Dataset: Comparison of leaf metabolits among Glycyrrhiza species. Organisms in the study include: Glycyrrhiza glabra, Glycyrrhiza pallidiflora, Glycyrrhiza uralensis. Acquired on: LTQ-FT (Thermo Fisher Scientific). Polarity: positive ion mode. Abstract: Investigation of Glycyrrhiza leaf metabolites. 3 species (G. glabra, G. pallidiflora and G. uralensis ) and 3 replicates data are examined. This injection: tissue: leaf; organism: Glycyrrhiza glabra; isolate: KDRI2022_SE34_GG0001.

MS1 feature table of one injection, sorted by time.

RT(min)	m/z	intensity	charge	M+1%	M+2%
45.20	833.464	2.5e4	1	69	-
45.22	484.254	9.9e4	1	27	-
45.22	376.038	8.6e4	1	22	9
45.22	407.222	7.7e4	1	21	-
45.22	351.159	5.0e4	1	30	-
45.22	309.148	3.1e4	1	28	-
45.22	235.177	2.6e4	-	-	-
45.22	842.275	2.6e4	-	-	-
45.24	309.149	2.8e4	1	31	-
45.24	341.140	2.6e4	-	-	-
45.27	235.181	5.3e4	-	-	-
45.27	449.269	2.4e4	1	35	-
45.29	378.035	7.5e4	-	-	-
45.29	308.001	5.2e4	-	-	-
45.29	519.236	5.1e4	-	-	-
45.29	484.307	4.9e4	-	-	-
45.29	655.291	4.7e4	1	50	-
45.29	751.349	4.6e4	1	47	-
45.29	309.998	3.5e4	-	-	-
45.29	321.113	3.3e4	-	-	-
45.29	455.241	3.1e4	-	-	-
45.29	380.032	2.9e4	-	-	-
45.29	467.280	2.8e4	-	-	-
45.29	793.433	2.4e4	1	71	-
45.29	872.539	2.4e4	-	-	-
45.31	532.349	1.0e5	1	43	-
45.31	861.499	6.2e4	1	53	-
45.31	863.476	4.0e4	-	-	-
45.31	810.461	2.8e4	-	-	-
45.31	337.108	2.4e4	-	-	-
45.34	537.304	1.3e5	1	36	-
45.34	342.177	5.7e4	-	-	-
45.34	212.594	3.5e4	-	-	-
45.36	425.191	1.3e5	1	38	23
45.36	271.096	3.9e4	-	-	-
45.36	212.595	3.5e4	-	-	-
45.36	365.211	2.4e4	-	-	-
45.39	466.302	5.0e4	1	37	-
45.39	793.469	4.5e4	-	-	-
45.39	1009.572	3.5e4	1	46	-
